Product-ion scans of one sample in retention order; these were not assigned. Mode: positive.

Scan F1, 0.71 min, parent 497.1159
strong (>30%): 136.060
medium (5-30%): 177.032 184.095 261.126 292.092 293.099 335.086 348.070 428.041 437.151

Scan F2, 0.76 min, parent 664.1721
strong (>30%): 437.152 566.195
medium (5-30%): 177.032 293.098 438.154 535.130 548.183 567.198 568.197 664.172

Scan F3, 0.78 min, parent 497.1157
strong (>30%): 136.060
medium (5-30%): 130.048 137.062 177.032 261.127 293.100 335.084 348.070 428.035 437.152

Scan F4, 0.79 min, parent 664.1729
strong (>30%): 437.152 566.195
medium (5-30%): 177.032 231.042 293.098 438.155 535.130 567.198 568.193 664.171

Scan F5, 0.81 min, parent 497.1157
strong (>30%): 136.061
medium (5-30%): 130.049 137.062 177.032 231.042 261.125 293.098 348.071 428.037 437.151

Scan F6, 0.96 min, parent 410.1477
strong (>30%): 188.069
medium (5-30%): 144.078 146.057 147.060 159.091 171.063 189.074 205.096 231.069
weak (<5%): 153.052

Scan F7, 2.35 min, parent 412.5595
strong (>30%): 136.060
medium (5-30%): 136.930 137.063 162.041 281.102 317.050 335.064 359.067 397.021
weak (<5%): 172.086

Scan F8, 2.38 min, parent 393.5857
strong (>30%): 136.060
medium (5-30%): 137.063 172.084 178.071 232.082 243.086 341.125 359.134
weak (<5%): 216.074 244.088

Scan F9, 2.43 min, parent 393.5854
strong (>30%): 136.060
medium (5-30%): 137.062 172.088 178.072 216.078 232.083 243.088 334.094 341.125 359.135

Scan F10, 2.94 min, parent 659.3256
strong (>30%): 230.112
medium (5-30%): 70.064 133.059 136.075 213.087 231.115 259.099 388.147 398.204 459.183

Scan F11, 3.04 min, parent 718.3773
strong (>30%): 141.101 169.094 436.257 647.337 718.379
medium (5-30%): 129.100 408.264 550.284 648.344 715.436

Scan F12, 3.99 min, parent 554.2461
strong (>30%): 554.246
medium (5-30%): 133.084 518.226 536.239 537.240
weak (<5%): 89.059 177.112 500.215 519.227 538.238

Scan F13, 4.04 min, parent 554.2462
strong (>30%): 554.246
medium (5-30%): 518.222 536.237 537.238
weak (<5%): 86.095 500.211 519.227 538.239 545.239 545.743

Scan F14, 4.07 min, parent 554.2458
strong (>30%): 536.235 554.245
medium (5-30%): 518.220 537.240
weak (<5%): 519.224 538.237

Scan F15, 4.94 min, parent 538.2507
strong (>30%): 538.252
medium (5-30%): 448.246 502.233 520.242
weak (<5%): 503.224

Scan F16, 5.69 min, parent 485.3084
strong (>30%): 485.308
medium (5-30%): 483.296
weak (<5%): 482.284

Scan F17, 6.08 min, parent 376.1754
strong (>30%): 149.058
medium (5-30%): 105.032 150.061

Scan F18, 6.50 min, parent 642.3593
strong (>30%): 339.290 558.319
medium (5-30%): 122.059 188.091 206.105 220.032 294.074 340.294 540.310 559.326

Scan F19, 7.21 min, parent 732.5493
strong (>30%): 89.059 133.084 177.110 547.332 732.549
medium (5-30%): 131.069 175.094 221.133 548.338

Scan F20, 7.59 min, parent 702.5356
strong (>30%): 133.084 177.111
medium (5-30%): 89.060 134.089 265.166 425.285 459.275 503.302 504.310 702.540

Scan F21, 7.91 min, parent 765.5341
strong (>30%): 765.534
weak (<5%): 133.085 177.111

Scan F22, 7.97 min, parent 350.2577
strong (>30%): 130.999 149.011 313.206 331.214
medium (5-30%): 112.026 167.022 223.047 231.145 295.193 332.219

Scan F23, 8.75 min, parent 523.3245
strong (>30%): 463.302 464.305 523.325
medium (5-30%): 181.045 365.264 381.296 403.280
weak (<5%): 366.265 404.287 465.309

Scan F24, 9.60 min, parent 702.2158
strong (>30%): 223.063 299.059 355.068 356.070 359.029
medium (5-30%): 285.007 300.061 357.066 371.099 429.090

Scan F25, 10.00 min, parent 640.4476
strong (>30%): 640.448 640.945
medium (5-30%): 639.392

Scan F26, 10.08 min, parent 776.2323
strong (>30%): 223.063 285.007 299.061 355.069 356.068 359.029 371.100
medium (5-30%): 167.053 357.064 429.090

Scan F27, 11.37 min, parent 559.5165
strong (>30%): 559.516
weak (<5%): 117.959

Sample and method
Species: Mus musculus
Acquired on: impact
Study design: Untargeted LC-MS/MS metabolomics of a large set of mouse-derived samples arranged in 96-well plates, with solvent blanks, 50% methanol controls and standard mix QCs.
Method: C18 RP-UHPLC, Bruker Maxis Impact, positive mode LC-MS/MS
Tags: GNPS, Metabolomics, mus musculus
Repository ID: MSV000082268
